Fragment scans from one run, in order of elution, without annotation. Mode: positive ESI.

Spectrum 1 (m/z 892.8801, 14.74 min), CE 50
403.2332;545, 443.4949;536, 458.8742;543, 466.2783;492, 476.2620;556, 749.4456;710, 767.4485;999, 889.6584;651

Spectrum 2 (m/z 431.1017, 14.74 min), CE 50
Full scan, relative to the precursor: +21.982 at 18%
84.0446;677, 126.0343;805, 130.0496;844, 136.1499;323, 177.0333;999, 231.0426;835, 302.0595;517, 305.9519;317, 346.1002;313

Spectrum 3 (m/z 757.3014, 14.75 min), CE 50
654.3621;999

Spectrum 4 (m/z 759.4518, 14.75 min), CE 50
409.1504;825, 671.2466;953, 738.8512;965, 744.6652;999

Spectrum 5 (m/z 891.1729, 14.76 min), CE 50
441.1952;257, 467.1890;337, 476.2551;314, 553.3161;352, 582.3020;278, 637.3282;358, 654.3524;924, 736.3921;342, 742.3862;260, 749.4459;481, 759.9268;276, 767.4376;999, 768.4440;559, 772.4265;286, 807.4141;294, 813.4261;312, 866.5126;379, 867.5145;281

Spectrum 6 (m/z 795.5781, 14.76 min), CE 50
84.0808;999, 94.3064;768, 110.0713;929, 129.1021;730, 139.8096;508

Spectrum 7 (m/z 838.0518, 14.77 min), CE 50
106.8583;592, 110.0712;999, 191.3713;496

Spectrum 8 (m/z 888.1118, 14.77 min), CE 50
110.0712;999, 138.9287;251, 316.7256;276, 789.0226;290

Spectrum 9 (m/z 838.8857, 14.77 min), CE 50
110.0713;999, 120.0813;521, 129.1030;481, 750.7676;343

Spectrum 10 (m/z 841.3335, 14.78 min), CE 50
400.1627;289, 467.1907;415, 524.2468;242, 538.2259;314, 553.3090;540, 619.3188;240, 654.3578;901, 655.3599;361, 693.3792;339, 749.4380;450, 767.4382;999, 768.4420;294, 772.4250;444, 772.9274;344, 785.4233;217, 791.4097;212, 813.4276;236, 820.4822;234

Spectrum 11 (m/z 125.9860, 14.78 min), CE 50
84.9598;693, 93.0619;297, 108.0447;999

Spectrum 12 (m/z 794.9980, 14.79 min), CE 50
90.4465;706, 90.9113;628, 120.0813;999, 130.5911;621, 188.9697;619, 216.3452;725

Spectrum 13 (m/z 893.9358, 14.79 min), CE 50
505.3130;999

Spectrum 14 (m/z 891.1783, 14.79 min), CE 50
400.1639;300, 466.2751;254, 497.2161;251, 524.2430;325, 553.3080;476, 554.2770;292, 563.3074;274, 637.3353;309, 654.3596;889, 656.3663;365, 749.4387;342, 767.4426;999, 768.4426;383, 769.4495;312, 820.4861;438, 850.4761;289, 866.5047;264, 867.4904;271

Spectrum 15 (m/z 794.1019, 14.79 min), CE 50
84.0811;963, 100.3191;843, 101.5642;904, 141.1831;930, 304.1721;999

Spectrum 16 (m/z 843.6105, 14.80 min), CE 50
654.3598;999, 682.3512;710, 733.6205;799, 767.4481;814, 838.6645;927, 843.6127;976

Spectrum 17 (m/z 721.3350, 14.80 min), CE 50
490.2401;999

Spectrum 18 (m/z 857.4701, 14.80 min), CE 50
403.3184;666, 412.0997;719, 420.3838;567, 422.9184;589, 481.5867;609, 504.7918;484, 545.7935;627, 592.9107;633, 661.4163;999, 723.0239;742, 736.6424;740, 761.8592;533, 777.4800;633

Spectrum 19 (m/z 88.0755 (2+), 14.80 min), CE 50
43.0179;142, 70.0651;558, 85.5991;89, 88.0755;999, 94.4895;85, 103.7045;89

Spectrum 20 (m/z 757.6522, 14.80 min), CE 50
637.3266;564, 654.3570;999, 755.7606;660

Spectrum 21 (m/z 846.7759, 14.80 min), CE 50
478.3004;818, 569.5515;999

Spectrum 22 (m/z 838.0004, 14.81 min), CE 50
110.0713;999, 129.1022;757, 276.7387;522, 306.9457;677, 370.9608;716, 547.6334;518, 551.8086;618

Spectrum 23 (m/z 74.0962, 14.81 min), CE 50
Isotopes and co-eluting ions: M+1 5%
46.0650;104, 74.0963;999

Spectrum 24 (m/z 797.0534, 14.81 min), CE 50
444.2513;153, 458.2581;161, 467.1864;259, 476.2624;237, 497.2174;246, 524.2386;203, 553.3090;321, 554.2796;230, 589.8428;166, 627.3102;171, 637.3215;217, 654.3562;999, 749.4387;219, 760.0778;234, 767.4451;565, 768.4531;231, 772.4150;296

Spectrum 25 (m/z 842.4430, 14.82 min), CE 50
767.4506;999

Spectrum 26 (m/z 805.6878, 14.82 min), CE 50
611.9933;801, 788.0770;999

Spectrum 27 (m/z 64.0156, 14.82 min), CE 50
43.8870;993, 62.0715;999

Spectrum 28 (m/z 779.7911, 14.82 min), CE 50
1231.8231;871, 3181.6750;999

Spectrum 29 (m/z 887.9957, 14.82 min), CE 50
110.0716;999, 120.0809;431, 129.1015;404, 407.8333;376

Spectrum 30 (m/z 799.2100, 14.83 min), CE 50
654.3450;999

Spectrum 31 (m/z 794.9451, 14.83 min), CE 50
428.6011;705, 446.5931;750, 454.3674;768, 456.9638;863, 587.2612;786, 642.8414;725, 646.4251;715, 665.9661;726, 716.4673;693, 719.6343;743, 733.9340;999, 744.0256;848

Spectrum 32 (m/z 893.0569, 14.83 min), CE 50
654.3706;830, 706.9808;572, 767.4496;999

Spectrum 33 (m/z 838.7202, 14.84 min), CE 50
94.3627;570, 96.8409;363, 110.0712;999, 120.0804;630, 129.1025;435, 184.6996;377

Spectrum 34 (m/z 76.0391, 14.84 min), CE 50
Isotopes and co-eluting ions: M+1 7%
49.4417;929, 62.9350;921, 68.5830;788, 76.0391;999

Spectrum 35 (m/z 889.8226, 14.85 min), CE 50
440.2830;740, 654.3641;999, 767.4462;854

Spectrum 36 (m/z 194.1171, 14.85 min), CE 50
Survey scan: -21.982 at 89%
58.0651;422, 107.0492;194, 135.0436;999, 194.1175;635

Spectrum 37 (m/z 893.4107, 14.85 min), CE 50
527.0389;565, 540.9359;563, 654.3608;658, 767.4404;999

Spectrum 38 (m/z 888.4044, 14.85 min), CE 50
110.0715;999, 191.0897;371, 304.8639;316, 526.6895;323

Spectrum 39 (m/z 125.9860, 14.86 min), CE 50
79.0414;338, 84.9596;661, 108.0451;999

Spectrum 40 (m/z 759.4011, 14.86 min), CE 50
427.6064;999

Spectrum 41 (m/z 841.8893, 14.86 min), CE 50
400.1657;474, 445.2077;325, 466.2747;281, 467.1896;422, 484.2809;361, 538.2207;377, 553.3158;527, 636.8392;337, 654.3565;944, 655.3629;407, 699.3892;368, 749.4310;404, 767.4458;999, 768.4418;583, 769.4321;351, 770.7543;322, 813.4274;316, 820.4876;379

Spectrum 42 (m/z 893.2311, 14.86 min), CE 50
610.3218;880, 637.3367;938, 648.5916;863, 654.3549;999, 759.3887;954, 806.8939;941, 830.2910;944

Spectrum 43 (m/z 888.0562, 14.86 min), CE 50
110.0714;999, 129.1016;389, 526.8785;359, 558.9440;364

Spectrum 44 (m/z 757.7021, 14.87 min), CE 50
469.1342;591, 636.8438;628, 654.3577;999

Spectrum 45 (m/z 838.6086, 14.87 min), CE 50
88.1211;402, 110.0713;996, 120.0807;999, 129.1031;634, 448.3851;475, 533.2189;537, 635.4031;560

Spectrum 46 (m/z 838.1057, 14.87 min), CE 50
110.0712;999, 113.1206;482, 201.2072;467, 412.8744;480, 498.2812;467

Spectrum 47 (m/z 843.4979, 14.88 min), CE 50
503.2785;531, 767.4532;999, 777.4075;616, 801.6592;595

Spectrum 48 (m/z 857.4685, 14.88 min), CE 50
464.0846;999

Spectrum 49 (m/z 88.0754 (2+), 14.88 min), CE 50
43.0178;175, 49.9044;80, 62.3488;111, 70.0653;547, 88.0756;999, 108.5454;89, 119.8079;98

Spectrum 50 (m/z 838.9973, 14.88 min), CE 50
110.0712;999, 120.0809;392, 129.1026;515, 197.9844;283, 493.8385;284, 779.8179;286

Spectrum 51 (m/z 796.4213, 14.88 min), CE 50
470.2787;392, 548.2975;474, 654.3601;999, 655.3716;409, 767.4606;450

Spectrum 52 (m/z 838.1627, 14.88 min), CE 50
88.3796;569, 91.0402;521, 110.0714;999, 118.2741;648, 194.7133;534, 351.7496;598

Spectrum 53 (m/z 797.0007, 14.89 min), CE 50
400.1669;259, 441.1917;390, 466.2749;398, 467.1903;377, 476.2648;298, 539.1202;227, 553.3065;511, 554.3024;310, 569.3214;253, 570.8157;280, 636.8488;355, 637.3319;305, 654.3607;999, 655.3603;327, 667.3368;260, 700.4029;257, 726.3854;377, 767.4458;995

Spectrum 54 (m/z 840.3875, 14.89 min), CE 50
654.3549;888, 740.8822;822, 767.4529;999

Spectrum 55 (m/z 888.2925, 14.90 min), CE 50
110.0712;999, 117.8418;366, 120.0810;436, 453.8415;330, 735.9146;354

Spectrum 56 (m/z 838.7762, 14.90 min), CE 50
105.9042;376, 110.0713;999, 120.0809;467, 128.8376;327, 236.9387;349, 267.0700;328, 570.6687;482, 703.3630;375

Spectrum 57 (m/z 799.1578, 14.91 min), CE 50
654.3589;966, 675.8282;849, 726.3852;999

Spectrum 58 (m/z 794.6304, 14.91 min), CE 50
84.0806;892, 173.8409;705, 339.8685;738, 432.1542;999

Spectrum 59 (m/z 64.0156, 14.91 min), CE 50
40.8716;955, 44.7352;999

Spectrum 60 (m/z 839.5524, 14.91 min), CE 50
110.0712;999, 120.0812;420, 129.1020;367, 136.0757;390, 144.0794;253, 164.9864;265, 221.7608;254, 416.9617;288

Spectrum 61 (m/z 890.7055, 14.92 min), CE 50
400.1614;253, 445.2097;259, 524.2474;229, 538.2246;215, 553.3118;355, 636.8478;253, 637.3317;300, 654.3563;999, 655.3625;388, 656.3651;282, 749.4459;389, 760.4297;226, 767.4428;863, 768.4438;407, 813.4247;229, 820.4866;367, 866.5099;478, 867.5131;287

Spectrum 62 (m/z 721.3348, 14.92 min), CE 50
547.1019;999

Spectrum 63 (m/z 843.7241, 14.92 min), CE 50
430.5166;717, 436.8371;740, 532.4210;810, 574.3007;858, 654.3599;952, 767.4451;949, 785.3848;818, 842.2184;999

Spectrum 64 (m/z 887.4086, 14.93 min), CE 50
93.8893;487, 110.0712;999, 134.9708;407, 169.2174;536

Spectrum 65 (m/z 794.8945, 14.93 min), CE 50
110.0710;999, 131.5146;790, 145.2641;759, 160.4451;948, 291.4408;897

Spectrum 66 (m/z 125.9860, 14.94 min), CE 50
84.9596;459, 97.0131;262, 108.0446;999, 113.1044;281

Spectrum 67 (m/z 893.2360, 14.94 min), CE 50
599.2935;441, 767.4463;999, 775.4418;556

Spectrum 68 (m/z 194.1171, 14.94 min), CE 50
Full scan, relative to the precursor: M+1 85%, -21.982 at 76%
58.0652;222, 61.9854;111, 107.0492;154, 135.0444;999, 194.1178;422

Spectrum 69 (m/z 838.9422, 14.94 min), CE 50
110.0711;999, 120.0806;409, 127.1105;211, 129.1025;492

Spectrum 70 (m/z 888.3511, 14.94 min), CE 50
95.0350;310, 110.0715;999, 120.0809;424, 232.2846;296, 452.4732;359

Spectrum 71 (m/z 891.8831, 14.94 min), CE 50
428.0611;999

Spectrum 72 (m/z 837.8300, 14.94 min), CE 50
94.0849;400, 110.0716;999, 129.1031;616, 236.9128;350, 238.0581;396

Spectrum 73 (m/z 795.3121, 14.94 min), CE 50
86.0966;997, 94.1675;961, 215.1116;838, 228.4193;999

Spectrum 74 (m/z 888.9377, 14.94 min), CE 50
110.0713;999, 120.0801;457, 127.8965;324, 129.1021;758, 406.2876;397, 417.8585;382, 671.3821;390

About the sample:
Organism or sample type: Homo sapiens (uninfected)
MS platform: Thermo Orbitrap Exploris 240
Treatment: vehicle (DMSO)
Health: uninfected
Time: 8 h
Material: red blood cells
This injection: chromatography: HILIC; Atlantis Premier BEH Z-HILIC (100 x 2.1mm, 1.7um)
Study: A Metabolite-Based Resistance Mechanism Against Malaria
